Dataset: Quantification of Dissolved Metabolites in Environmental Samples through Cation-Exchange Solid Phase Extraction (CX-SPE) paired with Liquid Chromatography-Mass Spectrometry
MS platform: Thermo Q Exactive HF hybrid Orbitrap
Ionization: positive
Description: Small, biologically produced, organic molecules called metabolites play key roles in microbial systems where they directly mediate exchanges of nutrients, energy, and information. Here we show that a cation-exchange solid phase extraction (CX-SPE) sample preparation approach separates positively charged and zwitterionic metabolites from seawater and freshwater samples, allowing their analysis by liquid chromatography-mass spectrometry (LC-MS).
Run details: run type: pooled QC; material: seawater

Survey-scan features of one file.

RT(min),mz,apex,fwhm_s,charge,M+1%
8.53,95.024,1.7e5,21,-,-
8.55,222.113,1.6e5,14,1,15
8.58,125.082,2.4e5,5,-,-
8.64,60.058,3.6e5,38,-,-
8.69,174.039,1.3e5,10,-,-
8.69,177.036,1.3e5,10,-,-
8.69,136.076,1.1e5,11,-,-
8.71,155.054,5.8e5,10,-,-
8.71,152.057,5.7e5,12,-,-
8.71,182.081,3.0e5,10,1,11
8.78,122.081,5.9e5,13,1,5
8.78,503.124,1.2e5,63,1,32
8.80,121.032,2.4e6,12,-,-
8.83,87.092,5.9e6,3,-,-
8.83,73.077,4.1e6,4,-,-
8.83,112.087,3.5e6,4,1,4
8.83,111.092,3.4e6,4,-,-
8.83,97.076,3.2e6,4,-,-
8.83,101.071,2.8e6,4,-,-
8.83,98.072,2.2e6,4,-,-
8.83,124.087,1.6e6,4,-,-
8.83,85.077,1.1e6,4,-,-
8.83,110.072,1.0e6,4,-,-
8.83,126.103,8.8e5,4,-,-
8.83,113.108,8.6e5,4,-,-
8.83,181.012,7.9e5,4,-,-
8.83,140.082,6.5e5,4,-,-
8.83,136.087,5.8e5,4,-,-
8.83,122.071,5.8e5,4,-,-
8.83,129.102,5.7e5,4,-,-
8.83,109.076,5.5e5,4,-,-
8.83,154.097,5.4e5,4,-,-
8.83,99.092,5.4e5,4,-,-
8.83,115.087,5.2e5,4,-,-
8.83,151.098,5.0e5,4,-,-
8.83,150.103,4.5e5,4,-,-
8.83,103.087,4.5e5,4,-,-
8.83,127.087,4.4e5,4,-,-
8.83,113.071,4.3e5,4,-,-
8.83,125.082,4.3e5,34,-,-
8.83,102.067,3.9e5,4,-,-
8.83,163.098,3.8e5,4,-,-
8.83,138.103,3.8e5,4,-,-
8.83,168.113,3.5e5,6,-,-
8.83,75.056,3.5e5,72,-,-
8.83,126.066,3.3e5,4,-,-
8.83,100.087,3.3e5,8,-,-
8.83,165.114,3.3e5,4,-,-
8.83,125.071,3.1e5,4,1,13
8.83,149.082,3.0e5,4,-,-
8.83,128.082,2.5e5,4,-,-
8.83,166.098,2.5e5,4,-,-
8.83,190.108,2.5e5,4,-,-
8.83,167.093,2.4e5,4,-,-
8.83,175.098,2.4e5,7,-,-
8.83,89.071,2.4e5,4,-,-
8.83,145.097,2.4e5,4,-,-
8.83,148.087,2.4e5,4,-,-
8.83,117.066,2.1e5,4,-,-
8.83,84.056,2.1e5,4,-,-
8.83,152.082,2.1e5,4,-,-
8.83,117.103,2.1e5,8,-,-
8.83,178.109,2.1e5,5,-,-
8.83,131.082,2.0e5,5,-,-
8.83,179.093,2.0e5,8,-,-
8.83,114.067,1.9e5,4,-,-
8.83,81.045,1.9e5,404,-,-
8.83,139.087,1.9e5,4,-,-
8.83,204.124,1.8e5,4,-,-
8.83,100.051,1.8e5,5,-,-
8.83,156.077,1.8e5,4,-,-
8.83,138.066,1.8e5,4,-,-
8.83,141.074,1.8e5,4,-,-
8.83,189.114,1.5e5,4,-,-
8.83,195.123,1.4e5,4,-,-
8.83,180.113,1.4e5,6,-,-
8.83,232.119,1.3e5,4,-,-
8.83,176.093,1.3e5,4,-,-
8.83,134.071,1.2e5,5,-,-
8.83,381.110,1.2e5,4,-,-
8.83,123.092,1.2e5,4,-,-
8.83,143.081,1.2e5,4,-,-
8.83,172.109,1.2e5,8,-,-
8.83,154.134,1.1e5,10,-,-
8.83,143.118,1.1e5,6,-,-
8.83,144.077,1.1e5,16,-,-
8.83,180.088,1.1e5,4,-,-
8.83,96.056,1.1e5,4,-,-
8.83,108.056,1.1e5,6,-,-
8.85,292.036,3.2e5,23,-,-
8.85,179.085,1.5e5,11,-,-
8.85,122.035,1.2e5,12,-,-
8.86,218.150,2.6e5,14,1,13
8.86,294.032,1.3e5,22,-,-
8.88,160.097,5.3e6,13,1,8
8.89,112.040,1.5e5,11,-,-
8.91,212.095,3.9e7,509,1,7
8.91,117.114,7.4e5,17,1,5
8.91,166.053,5.3e5,10,1,6
8.91,153.090,5.1e5,17,-,-
8.91,169.072,3.3e5,12,1,6
8.91,194.085,3.0e5,196,-,-
8.91,80.948,2.8e5,17,-,-
8.91,155.087,1.9e5,16,-,-
8.94,111.092,1.1e6,5,-,-
8.94,97.076,9.8e5,6,-,-
8.94,113.108,2.8e5,6,-,-
8.94,122.071,2.0e5,7,-,-
8.94,163.098,1.3e5,6,-,-
8.94,150.103,1.3e5,6,-,-
8.96,98.072,6.1e5,5,-,-
8.96,114.103,2.7e5,5,-,-
8.96,126.103,2.2e5,5,-,-
8.96,140.082,1.6e5,5,-,-
8.96,136.087,1.5e5,5,-,-
8.96,99.092,1.4e5,5,-,-
8.96,154.097,1.4e5,7,-,-
8.96,151.098,1.3e5,6,-,-
8.96,128.118,1.1e5,4,-,-
8.96,127.087,1.1e5,5,-,-
8.97,87.092,1.7e6,5,-,-
8.97,73.077,1.6e6,4,-,-
8.97,101.071,1.0e6,5,1,4
8.97,85.077,3.8e5,5,-,-
8.97,130.098,1.7e5,4,-,-
8.97,103.087,1.5e5,5,-,-
8.97,102.067,1.5e5,4,-,-
8.97,115.087,1.3e5,6,-,-
8.97,89.071,1.2e5,5,-,-
9.05,189.123,8.9e5,10,1,9
9.05,86.061,2.2e5,127,-,-
9.05,211.105,1.6e5,8,-,-
9.05,84.081,1.4e5,13,-,-
9.06,60.058,3.7e5,15,-,-
9.08,87.056,2.5e5,25,-,-
9.11,110.072,1.7e5,10,-,-
9.17,224.128,7.3e5,14,-,-
9.19,262.129,1.1e6,12,1,12
9.19,60.058,3.7e5,18,-,-
9.24,234.077,5.3e6,259,1,8
9.24,445.165,1.2e6,59,1,16
9.24,250.051,6.9e5,103,-,-
9.25,116.071,1.4e6,10,1,5
9.25,70.066,2.4e5,13,-,-
9.29,122.108,1.8e5,10,-,-
9.32,123.115,7.2e5,10,1,6
9.35,87.056,2.5e5,11,-,-
9.37,194.118,9.5e5,17,1,12
9.37,429.016,2.0e5,256,-,-
9.37,411.989,1.8e5,274,-,-
9.37,245.186,1.8e5,11,1,16
9.38,123.041,1.7e5,30,1,13
9.40,385.129,2.2e5,14,-,-
9.40,306.081,1.7e5,11,1,10
9.40,284.099,1.7e5,12,-,-
9.40,405.200,1.4e5,217,-,-
9.40,100.113,1.3e5,486,-,-
9.41,152.057,1.8e5,13,-,-
9.54,60.058,3.8e5,4,-,-
9.57,87.092,8.9e6,3,-,-
9.57,73.077,7.4e6,3,-,-
9.57,101.071,3.5e6,4,1,4
9.57,97.076,2.9e6,3,-,-
9.57,111.092,2.3e6,3,-,-
9.57,112.087,2.3e6,5,1,6
9.57,98.072,2.0e6,3,-,-
9.57,83.061,2.0e6,613,1,5
9.57,85.077,1.7e6,3,-,-
9.57,126.103,7.8e5,3,-,-
9.57,113.108,7.6e5,3,-,-
9.57,110.072,7.1e5,5,-,-
9.57,103.087,6.4e5,3,-,-
9.57,99.092,6.1e5,3,-,-
9.57,115.087,5.4e5,4,-,-
9.57,102.067,5.2e5,3,-,-
9.57,140.082,4.8e5,4,-,-
9.57,129.102,4.4e5,3,-,-
9.57,109.076,4.3e5,5,-,-
9.57,127.087,4.2e5,4,-,-
9.57,100.087,3.8e5,3,-,-
9.57,154.098,3.7e5,5,-,-
9.57,113.071,3.7e5,5,-,-
9.57,89.071,3.6e5,4,-,-
9.57,137.082,3.2e5,3,-,-
9.57,125.082,3.2e5,54,-,-
9.57,136.087,2.9e5,5,-,-
9.57,122.071,2.9e5,5,-,-
9.57,138.103,2.8e5,4,-,-
9.57,150.103,2.8e5,3,-,-
9.57,128.082,2.6e5,5,-,-
9.57,151.098,2.5e5,4,-,-
9.57,117.066,2.5e5,5,-,-
9.57,84.056,2.3e5,5,-,-
9.57,142.098,2.3e5,3,-,-
9.57,126.066,2.3e5,5,-,-
9.57,131.082,2.1e5,4,-,-
9.57,140.118,2.1e5,4,-,-
9.57,168.113,2.1e5,5,-,-
9.57,70.066,2.0e5,4,-,-
9.57,165.114,2.0e5,5,-,-
9.57,163.098,1.9e5,5,-,-
9.57,114.066,1.9e5,4,-,-
9.57,181.109,1.7e5,5,-,-
9.57,145.097,1.7e5,5,-,-
9.57,71.061,1.6e5,5,-,-
9.57,100.051,1.6e5,3,-,-
9.57,113.083,1.5e5,4,-,-
9.57,381.110,1.5e5,5,-,-
9.57,166.098,1.5e5,6,-,-
9.57,152.118,1.5e5,6,-,-
9.57,149.082,1.4e5,5,-,-
9.57,139.087,1.3e5,5,-,-
9.57,167.093,1.3e5,5,-,-
9.57,69.045,1.3e5,10,-,-
9.57,179.093,1.3e5,4,-,-
9.57,152.082,1.2e5,6,-,-
9.57,154.134,1.2e5,7,-,-
9.57,170.129,1.1e5,5,-,-
9.57,148.087,1.1e5,5,-,-
9.59,60.058,3.8e5,6,-,-
9.68,241.130,2.7e5,12,1,11
9.68,91.030,2.3e5,56,-,-
9.68,126.022,1.7e5,12,-,-
9.69,106.087,2.6e5,20,-,-
9.71,87.056,2.7e5,16,-,-
9.73,120.066,2.4e5,13,-,-
9.74,143.081,1.8e7,11,1,7
9.74,201.135,1.6e5,11,-,-
9.76,132.102,4.8e6,12,1,6
9.76,144.079,1.3e5,11,-,-
9.77,130.047,5.3e5,12,-,-
9.77,105.045,1.1e5,4,-,-
9.91,227.053,2.7e5,8,1,9
9.93,146.980,2.1e5,571,-,-
9.94,162.112,7.4e6,12,1,7
9.99,346.055,1.1e5,12,-,-
10.04,135.048,4.1e6,11,1,5
10.04,87.092,1.4e6,6,1,4
10.04,60.058,4.3e5,17,-,-
10.04,97.077,4.3e5,15,-,-
10.04,98.072,3.9e5,22,1,4
10.04,111.092,3.8e5,7,-,-
10.04,114.103,1.5e5,6,-,-
10.04,130.098,1.4e5,5,-,-
10.05,87.056,2.6e5,16,-,-
10.09,146.118,4.1e6,11,1,7
10.10,129.066,1.2e5,57,-,-
10.13,277.089,4.5e5,10,1,10
10.13,100.076,1.8e5,88,-,-
10.15,130.123,2.4e5,144,-,-
10.15,144.102,2.1e5,15,1,8
10.20,87.056,2.7e5,33,-,-
10.20,236.149,2.4e5,12,1,12
10.20,252.108,1.3e5,21,-,-
10.31,90.055,2.7e5,9,-,-
10.35,62.061,3.5e5,267,-,-
10.40,157.074,2.8e5,22,-,-
10.43,156.077,4.0e5,32,1,7
10.43,162.076,1.8e5,15,-,-
10.45,180.087,1.4e5,14,-,-
10.45,202.069,1.1e5,15,-,-
10.50,130.123,2.6e5,13,1,11
10.53,290.135,1.1e5,22,-,-
10.59,60.058,4.0e5,30,-,-
10.59,130.050,1.7e5,25,-,-
10.61,147.076,2.6e5,26,-,-
10.62,91.030,2.2e5,140,-,-
10.65,90.056,1.7e5,18,-,-
10.72,93.074,3.9e5,16,-,-
10.72,130.123,2.4e5,104,-,-
10.83,125.082,1.9e5,6,-,-
10.85,132.066,2.8e5,17,1,6
10.89,120.066,1.4e5,26,-,-
10.93,62.982,2.0e5,120,-,-
11.01,125.082,1.7e5,69,-,-
11.09,60.058,3.9e5,11,-,-
11.09,179.074,2.9e5,12,1,9
11.12,100.076,1.6e5,16,-,-
11.14,148.060,1.5e5,17,-,-
11.25,132.077,2.1e6,10,1,4
11.27,258.110,2.0e5,12,-,-
11.29,227.114,1.5e5,14,-,-
11.30,159.077,3.5e5,12,1,7
11.37,60.058,3.8e5,17,-,-
11.38,353.056,5.7e5,28,1,13
11.56,148.060,1.5e5,20,-,-
11.63,146.092,1.3e5,12,-,-
11.68,90.055,2.0e5,11,-,-
11.72,87.092,2.7e5,13,-,-
11.76,60.058,4.1e5,10,-,-
11.77,100.076,1.9e5,42,-,-
11.79,102.092,1.5e5,234,-,-
11.84,365.106,1.4e5,16,1,14
11.90,100.076,1.8e5,74,-,-
11.92,159.076,1.4e5,21,-,-
11.95,176.103,1.5e5,17,-,-
11.98,60.058,4.2e5,10,-,-
12.03,278.903,1.1e5,65,-,-
12.07,60.058,4.3e5,10,-,-
12.15,144.982,4.5e5,752,-,-
12.23,346.010,1.2e5,15,1,13
12.59,189.005,1.4e5,15,-,-
12.63,60.058,4.4e5,33,-,-
12.63,62.061,3.1e5,26,-,-
12.66,377.146,7.2e5,12,-,-
12.66,372.190,5.5e5,12,-,-
12.77,60.058,4.1e5,4,-,-
12.77,91.030,1.7e5,30,-,-
12.84,60.058,4.2e5,7,-,-
13.03,125.082,1.5e5,265,-,-
13.13,60.058,4.4e5,49,-,-
13.13,100.076,1.7e5,157,-,-
13.31,62.061,2.7e5,60,-,-
13.35,91.030,1.6e5,310,-,-
13.45,62.982,3.0e5,223,-,-
13.48,168.946,1.5e5,111,-,-
13.49,234.918,1.9e5,92,-,-
13.51,146.118,6.2e5,20,1,7
13.53,128.954,1.8e6,169,-,-
13.79,144.927,1.9e5,112,-,-
14.00,179.035,1.4e5,262,-,-
14.10,60.058,4.3e5,7,-,-
14.17,287.991,1.4e5,13,1,9
14.18,319.107,3.9e5,13,1,12
14.18,246.965,3.7e5,14,1,8
14.18,268.947,1.5e5,14,1,9
14.36,60.058,4.4e5,23,-,-
14.62,204.913,1.5e5,22,-,-
14.69,284.870,1.6e5,19,-,-
14.77,60.058,4.9e5,10,-,-
14.82,215.081,1.8e6,10,-,-
14.82,60.045,1.4e6,343,-,-
14.82,137.983,1.9e5,13,-,-
14.82,133.028,1.1e5,10,-,-
14.83,60.058,4.7e5,53,-,-
14.87,142.939,7.0e5,31,-,-
14.87,257.932,1.1e5,15,-,-
14.88,270.148,1.6e6,19,1,9
14.88,262.888,5.9e5,20,-,-
14.88,382.837,2.2e5,19,-,-
14.93,62.061,2.8e5,104,1,4
14.99,164.921,6.7e5,58,-,-
15.01,204.913,1.7e5,79,-,-
15.70,62.061,2.7e5,64,-,-
15.82,60.058,4.2e5,11,-,-
15.83,100.076,1.9e5,330,-,-
15.95,60.058,4.6e5,11,-,-
16.26,60.058,4.3e5,12,-,-
16.50,60.058,4.7e5,20,-,-
16.82,62.061,2.2e5,33,-,-
17.05,189.160,2.2e5,20,1,10
17.19,60.058,4.7e5,31,-,-
17.24,60.058,4.5e5,4,-,-
17.24,62.061,1.7e5,5,-,-
17.31,60.058,4.7e5,6,-,-
17.37,125.082,1.1e5,35,-,-
17.44,60.058,4.9e5,8,-,-
17.61,60.058,4.9e5,21,-,-
17.92,60.058,5.3e5,5,-,-
18.01,60.058,5.3e5,11,-,-
18.15,61.048,1.6e5,316,-,-
18.23,104.107,1.0e6,22,-,-
18.46,60.058,5.8e5,14,-,-
18.47,153.090,1.2e5,399,-,-
18.64,198.001,1.3e5,400,-,-
18.70,60.058,5.5e5,7,-,-
19.08,60.058,5.4e5,42,-,-
19.32,143.040,5.5e5,404,-,-
19.67,60.058,5.4e5,120,-,-
19.72,179.035,1.8e5,239,-,-
20.41,162.009,1.8e5,744,-,-
20.83,234.918,2.1e5,263,-,-
20.91,144.927,1.6e5,391,-,-
20.93,97.992,1.8e5,354,-,-
20.93,168.946,1.7e5,330,-,-
20.94,128.954,2.0e6,385,-,-
20.94,62.982,2.9e5,396,-,-
21.06,124.041,1.4e5,44,-,-
21.12,161.050,2.1e5,308,-,-
21.35,119.040,1.4e5,344,-,-
21.37,186.944,1.7e5,243,-,-
21.45,123.041,1.1e6,492,-,-
21.45,164.067,5.8e5,447,-,-
21.45,139.018,1.8e5,448,-,-
21.45,125.038,1.6e5,465,1,6
21.46,141.051,2.6e5,381,-,-
21.48,120.024,1.4e5,293,-,-
21.50,60.064,1.8e6,781,-,-
21.50,60.058,5.6e5,6,-,-
21.53,87.092,1.1e7,4,-,-
21.53,85.077,8.5e6,3,-,-
21.53,111.092,7.4e6,4,-,-
21.53,126.103,4.0e6,4,-,-
21.53,103.087,3.9e6,4,-,-
21.53,97.076,2.0e6,4,-,-
21.53,109.076,1.4e6,4,-,-
21.53,117.102,1.2e6,4,-,-
21.53,100.087,1.1e6,4,-,-
21.53,142.098,1.1e6,6,-,-
21.53,113.108,1.1e6,4,-,-
